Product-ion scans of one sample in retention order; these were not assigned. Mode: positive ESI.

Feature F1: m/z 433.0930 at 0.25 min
m_z: [365.1052, 203.0525, 366.1087, 185.0414, 367.1131, 177.0124]
i: [100, 36, 15, 13, 3, 2]

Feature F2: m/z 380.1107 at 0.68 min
m_z: [181.0713, 203.0540, 273.0507, 255.0398, 138.0651, 221.0638, 237.0292, 182.0747, 274.0540, 204.0589, 219.0190, 201.1227, 110.0716, 256.0431, 163.0601, 291.0634, 137.0806]
i: [100, 91, 62, 25, 19, 18, 11, 9, 7, 5, 4, 3, 3, 2, 2, 2, 2]

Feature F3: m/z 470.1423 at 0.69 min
m_z: [181.0717, 417.0949, 273.0506, 403.1065, 138.0659, 255.0402, 182.0740, 405.1003, 418.0981, 423.1108, 435.1048, 237.0288, 399.0823, 421.1143, 297.0485, 274.0523, 424.1166]
i: [100, 40, 28, 11, 10, 10, 10, 8, 7, 6, 5, 5, 5, 3, 3, 2, 2]

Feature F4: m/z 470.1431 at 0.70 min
m_z: [181.0718, 417.0948, 273.0515, 255.0398, 418.0957, 138.0658, 403.1059, 182.0746, 399.0843, 405.1015, 423.1124, 237.0290, 421.1160, 435.1063, 274.0517, 400.0847]
i: [100, 34, 28, 12, 9, 9, 9, 8, 8, 7, 6, 5, 5, 4, 3, 2]

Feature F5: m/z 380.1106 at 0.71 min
m_z: [181.0718, 203.0544, 273.0504, 255.0402, 221.0646, 138.0652, 237.0296, 182.0758, 219.0206, 274.0531, 204.0577, 256.0439, 110.0694, 137.0816, 201.1245]
i: [100, 81, 56, 24, 20, 15, 10, 9, 5, 5, 3, 3, 3, 3, 2]

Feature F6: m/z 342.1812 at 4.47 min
m_z: [149.1081, 177.1021, 150.1102, 342.1780]
i: [100, 32, 19, 5]

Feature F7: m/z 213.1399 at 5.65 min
m_z: [122.0830, 213.1367, 123.0871, 121.0729]
i: [100, 39, 11, 5]

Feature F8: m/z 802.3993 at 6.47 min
m_z: [556.3043, 337.2744, 557.3084, 338.2788, 152.0705, 586.3157, 538.2966, 604.3248, 220.0348, 140.0695, 188.0930, 802.3981, 294.0738, 766.3792, 170.0838, 587.3168, 122.0591, 478.2882, 539.2965, 767.3852, 558.3124, 350.1418]
i: [100, 79, 33, 24, 20, 18, 14, 13, 9, 9, 8, 8, 7, 6, 6, 5, 5, 5, 5, 4, 4, 4]

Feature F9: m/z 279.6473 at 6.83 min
m_z: [184.0737, 216.9776, 104.1064, 154.9394, 136.9311, 131.0006, 198.9701, 172.9507, 180.9562, 125.0020, 149.0227, 190.9627, 86.0971, 112.9928, 228.9754, 240.1029, 210.9655, 185.0798, 181.0292, 166.0637, 167.0426]
i: [100, 64, 59, 36, 34, 28, 28, 22, 21, 20, 19, 19, 18, 18, 16, 15, 13, 11, 11, 11, 10]

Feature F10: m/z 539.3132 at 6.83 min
m_z: [483.2480, 104.1073, 337.2742, 484.2543, 146.9818, 502.3291, 164.9929, 337.1975, 184.0719]
i: [100, 34, 17, 16, 15, 6, 5, 4, 3]

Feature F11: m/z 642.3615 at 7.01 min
m_z: [339.2911, 558.3192, 188.0923, 294.0749, 340.2942, 559.3204, 540.3062, 206.1008, 541.3142, 122.0622, 220.0428, 606.3455, 134.0637]
i: [100, 34, 21, 16, 14, 13, 11, 10, 8, 7, 5, 5, 4]

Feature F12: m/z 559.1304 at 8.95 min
m_z: [559.1315, 357.0677, 223.0641, 299.0641, 225.0500, 285.0083, 287.0081, 224.0663, 356.0700, 227.0406, 301.0558, 300.0641, 355.0720]
i: [100, 14, 13, 11, 10, 8, 8, 7, 7, 6, 6, 6, 5]

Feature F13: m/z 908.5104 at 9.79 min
m_z: [305.9800, 908.5089, 306.9822, 603.5248, 184.0762, 303.9855, 604.5366, 307.9878, 628.2704, 605.5446, 104.1077, 283.9945]
i: [100, 44, 18, 5, 4, 4, 3, 3, 3, 3, 3, 2]

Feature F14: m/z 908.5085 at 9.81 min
m_z: [305.9805, 908.5067, 306.9804, 603.5390, 303.9872, 283.9999, 286.9908, 307.9824, 605.5581, 906.5275, 627.2569, 184.0722]
i: [100, 43, 13, 6, 5, 4, 4, 3, 3, 3, 2, 2]

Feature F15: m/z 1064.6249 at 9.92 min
m_z: [599.5035, 600.5061, 818.5337, 220.0371, 466.1332, 819.5308, 601.5106, 1064.6249, 250.0470, 152.0705, 448.1171, 848.5380, 263.2354, 1028.5916, 268.0562, 866.5486, 1047.6376, 350.1458, 1029.6143, 849.5474, 286.0677]
i: [100, 39, 18, 16, 9, 8, 8, 7, 5, 4, 4, 3, 3, 3, 3, 3, 3, 2, 2, 2, 2]

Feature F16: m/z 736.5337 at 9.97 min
m_z: [736.5329, 184.0738, 734.5699, 185.0742, 482.3080, 203.0488]
i: [100, 8, 2, 1, 1, 1]

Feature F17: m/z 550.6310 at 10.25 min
m_z: [550.6285, 550.5359]
i: [100, 5]

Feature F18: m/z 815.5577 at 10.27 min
m_z: [815.5602, 184.0726, 389.2511, 447.2905, 157.1024, 117.0926, 813.6954, 505.3356, 284.8199]
i: [100, 19, 5, 4, 3, 3, 3, 3, 3]

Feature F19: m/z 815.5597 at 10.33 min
m_z: [815.5571, 479.3702, 184.0737, 480.3719, 688.6292, 207.9978, 447.2920, 505.3452]
i: [100, 58, 55, 25, 7, 6, 6, 5]

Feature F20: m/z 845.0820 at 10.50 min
m_z: [845.0809, 184.0730, 843.5746, 505.3406, 389.2533]
i: [100, 12, 3, 3, 3]

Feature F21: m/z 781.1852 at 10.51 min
m_z: [184.0729, 781.1875, 124.9979, 599.5059, 146.9837, 355.0685, 299.0579]
i: [100, 13, 3, 3, 3, 2, 2]

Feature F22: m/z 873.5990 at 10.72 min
m_z: [873.6028, 575.5059, 576.5068, 794.5283, 220.0350, 188.0919, 795.5298, 679.4553, 843.5550, 448.2956]
i: [100, 42, 6, 5, 4, 4, 4, 3, 3, 3]

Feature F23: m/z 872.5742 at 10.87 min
m_z: [872.5759, 575.4987, 649.4136, 849.5833, 591.3785, 87.0434]
i: [100, 22, 6, 6, 6, 4]

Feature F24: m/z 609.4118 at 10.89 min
m_z: [609.4129, 190.8974, 447.2927, 607.5256]
i: [100, 3, 3, 3]

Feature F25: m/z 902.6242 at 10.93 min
m_z: [902.6238, 601.5209, 602.5222, 326.0620, 900.5632, 290.0416, 603.5182, 505.3360, 886.5877, 447.2950, 737.4904, 853.5889, 263.2339, 115.0755, 900.1408, 680.4635]
i: [100, 44, 16, 10, 5, 4, 3, 3, 3, 3, 3, 3, 3, 2, 2, 2]

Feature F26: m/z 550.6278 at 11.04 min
m_z: [550.6287, 547.4329]
i: [100, 5]

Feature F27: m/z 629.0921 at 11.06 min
m_z: [629.0925, 447.2937]
i: [100, 5]

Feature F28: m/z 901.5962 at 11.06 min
m_z: [901.5942, 601.5211, 602.5242, 326.0586, 591.3596, 475.2907, 290.0391, 188.0919, 707.4673, 87.0419, 823.5399, 878.5872]
i: [100, 19, 8, 6, 6, 6, 4, 4, 4, 3, 3, 3]

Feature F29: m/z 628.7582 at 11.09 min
m_z: [628.7603, 438.2823, 563.3734, 505.3276, 447.2928, 622.4294, 525.8519]
i: [100, 4, 4, 3, 3, 3, 2]

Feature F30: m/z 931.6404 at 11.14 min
m_z: [931.6370, 186.1237, 795.5247, 762.4935]
i: [100, 6, 5, 4]

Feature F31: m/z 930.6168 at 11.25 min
m_z: [930.6193, 326.0593]
i: [100, 7]

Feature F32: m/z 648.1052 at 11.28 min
m_z: [648.1034, 645.5035, 645.4542]
i: [100, 6, 5]

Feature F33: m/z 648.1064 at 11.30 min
m_z: [648.1076, 467.3046, 438.2832, 563.3739, 389.2558, 646.5137]
i: [100, 4, 4, 3, 3, 3]

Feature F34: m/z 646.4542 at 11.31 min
m_z: [467.3039, 447.2921, 409.2677, 505.3296]
i: [100, 91, 79, 64]

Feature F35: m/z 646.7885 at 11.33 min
m_z: [409.2694, 447.2897, 505.3322, 563.3777, 90.9774, 389.2598, 467.3032, 467.8059]
i: [100, 92, 72, 69, 68, 68, 67, 66]

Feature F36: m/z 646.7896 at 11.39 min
m_z: [438.2875, 409.2644, 621.4159, 331.2122, 632.4208, 632.0813, 496.3238, 563.3792, 447.2884, 389.2530]
i: [100, 83, 71, 57, 55, 54, 46, 46, 43, 42]

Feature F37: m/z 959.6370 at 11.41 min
m_z: [959.6367, 957.6494, 115.0737, 591.3658, 707.4456, 649.4188, 650.4072, 87.0444, 765.4908]
i: [100, 5, 4, 3, 3, 3, 3, 3, 3]

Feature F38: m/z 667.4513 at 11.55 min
m_z: [667.4506, 651.7706, 622.0264, 447.2938, 563.3876, 158.9630, 505.3303]
i: [100, 4, 3, 3, 2, 2, 2]

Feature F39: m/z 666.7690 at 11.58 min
m_z: [666.7709, 409.2630, 563.3726, 467.3081, 475.2864, 651.7591, 394.2408, 287.1872, 389.2496, 533.3334, 438.2898]
i: [100, 6, 6, 5, 5, 5, 4, 4, 4, 4, 4]

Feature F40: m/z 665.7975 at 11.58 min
m_z: [652.1059, 651.4337, 621.4166, 389.2520, 380.2474, 409.2680, 417.2477, 481.3027, 651.7691, 331.2138, 438.2937, 563.3751, 394.2430, 157.1271, 510.8281]
i: [100, 97, 91, 86, 84, 78, 75, 63, 59, 53, 53, 52, 51, 49, 49]

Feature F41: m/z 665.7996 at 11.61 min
m_z: [651.7741, 651.4270, 389.2496, 438.2917, 447.2953, 409.2649, 533.3243, 371.2464, 380.2379, 652.0984, 467.8169]
i: [100, 75, 64, 63, 61, 57, 54, 46, 41, 38, 34]

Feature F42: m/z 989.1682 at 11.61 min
m_z: [989.1570, 621.4161, 679.4675]
i: [100, 5, 4]

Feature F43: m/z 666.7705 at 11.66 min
m_z: [666.7687, 447.2859, 505.3354, 226.9585, 652.1064, 467.3120, 621.4290, 651.4445, 496.3309, 475.2843]
i: [100, 12, 10, 8, 8, 8, 8, 7, 7, 7]

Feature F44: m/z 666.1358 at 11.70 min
m_z: [563.3898, 622.0384, 447.2917]
i: [100, 90, 88]

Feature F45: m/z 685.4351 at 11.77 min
m_z: [685.4349, 685.2566]
i: [100, 1]

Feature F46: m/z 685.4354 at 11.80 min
m_z: [685.4354]
i: [100]

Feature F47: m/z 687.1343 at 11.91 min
m_z: [687.1341, 685.4363, 467.3054, 670.7825, 496.3278, 447.2913, 679.4736, 616.5032, 409.7717, 505.3373, 615.5026, 438.2801, 554.3808, 322.2107, 563.3737]
i: [100, 74, 2, 2, 2, 2, 2, 2, 2, 2, 2, 2, 2, 2, 2]

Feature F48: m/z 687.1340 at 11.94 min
m_z: [687.1337, 685.4363, 615.4991, 616.4948, 559.5115, 409.7718, 448.2895, 447.2993, 438.2931]
i: [100, 51, 5, 5, 4, 2, 2, 2, 1]

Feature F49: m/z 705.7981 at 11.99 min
m_z: [705.8010, 641.5115, 551.3306, 607.3839, 663.4550, 642.5139, 690.4644, 690.1322, 495.2675, 665.4645, 686.8041, 481.3097, 687.7931, 687.1325, 608.3966]
i: [100, 36, 23, 19, 17, 14, 9, 7, 7, 7, 6, 6, 6, 5, 5]

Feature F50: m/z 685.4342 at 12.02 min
m_z: [685.4346, 683.4343, 615.4911, 616.4980, 389.2459]
i: [100, 5, 5, 4, 3]

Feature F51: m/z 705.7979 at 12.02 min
m_z: [705.7998, 641.5120, 607.3868, 663.4449, 551.3239, 690.1258, 642.5179, 495.2695, 690.4710, 452.7823, 539.3525, 686.8127, 608.3969, 687.1326, 481.3045, 691.1330]
i: [100, 33, 12, 11, 11, 10, 8, 8, 7, 5, 5, 4, 4, 4, 4, 4]

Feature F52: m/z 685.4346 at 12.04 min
m_z: [685.4349, 615.5012, 616.4994, 683.4330]
i: [100, 15, 13, 4]

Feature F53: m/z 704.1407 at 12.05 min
m_z: [551.3246, 690.4735, 690.1506, 607.3955, 701.5358, 495.2712, 510.3282, 690.8010, 663.4762, 423.7654, 567.3506, 676.4759]
i: [100, 78, 71, 68, 63, 58, 58, 51, 50, 45, 40, 40]

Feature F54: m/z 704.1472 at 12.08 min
m_z: [690.4577, 607.3864, 690.1269, 663.4571, 690.7960, 495.2601, 691.1639, 551.3287]
i: [100, 88, 81, 68, 62, 57, 48, 42]

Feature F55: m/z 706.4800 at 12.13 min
m_z: [706.4815, 641.5116, 663.4648, 551.3297, 607.4006, 690.4662, 496.2724, 642.5311, 380.2495, 496.3303, 495.2719, 481.2999, 467.3045, 690.1261, 438.2844, 552.3315]
i: [100, 15, 7, 7, 7, 6, 5, 4, 4, 3, 3, 3, 3, 3, 3, 3]

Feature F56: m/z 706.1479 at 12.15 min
m_z: [706.1475, 551.3304, 607.3943, 663.4560, 690.8015, 495.2645, 552.3329, 158.9640, 313.2009, 380.2392, 497.3320, 671.1130, 679.4741, 389.2454, 496.8259, 703.4450]
i: [100, 6, 6, 5, 4, 4, 4, 3, 2, 2, 2, 2, 2, 2, 2, 2]

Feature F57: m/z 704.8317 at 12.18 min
m_z: [607.3901, 551.3221, 663.4514, 496.3279, 467.3029, 380.2524, 495.2641, 394.7475]
i: [100, 69, 69, 57, 53, 52, 52, 49]

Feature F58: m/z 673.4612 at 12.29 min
m_z: [605.4760, 606.4764, 383.3168, 405.2969, 607.4850, 439.3773, 461.3549, 384.3236, 440.3857, 406.2979, 183.1777]
i: [100, 37, 15, 11, 7, 7, 5, 4, 4, 4, 2]

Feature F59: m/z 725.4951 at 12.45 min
m_z: [725.4955, 685.4357, 686.4423, 709.4828]
i: [100, 53, 29, 6]

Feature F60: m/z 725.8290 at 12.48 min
m_z: [725.8293, 685.4342, 686.4377, 554.3711, 591.5018, 687.4379, 380.2428, 409.2657, 679.4566, 467.3092]
i: [100, 23, 12, 4, 3, 3, 3, 3, 2, 2]

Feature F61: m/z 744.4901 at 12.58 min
m_z: [744.4913, 617.5120, 618.5222, 725.8298, 729.4999, 741.4385, 726.1829]
i: [100, 21, 11, 9, 6, 5, 5]

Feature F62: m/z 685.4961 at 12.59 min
m_z: [617.5104, 618.5139, 619.5177, 90.9749, 682.5724, 683.4538]
i: [100, 40, 9, 4, 3, 2]

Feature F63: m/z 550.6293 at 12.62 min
m_z: [550.6270, 298.3445]
i: [100, 6]

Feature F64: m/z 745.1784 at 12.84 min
m_z: [745.1739, 525.3544]
i: [100, 6]

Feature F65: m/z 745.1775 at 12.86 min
m_z: [745.1771, 496.3288, 438.2783, 409.2664, 743.5912]
i: [100, 4, 4, 4, 3]

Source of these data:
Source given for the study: food metagenome
Acquired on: maXis
Preparation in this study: Ethanol extraction of food; C18 reversed-phase UHPLC, Bruker maXis Impact QTOF, positive polarity LC-MS/MS.
Sample: method: C18 RP-UHPLC, positive mode, maXis Impact; material: MMs_Peanut_Chocolate_Candies; extract: ethanol
Data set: GFOP - Food - Plate23 candy complex
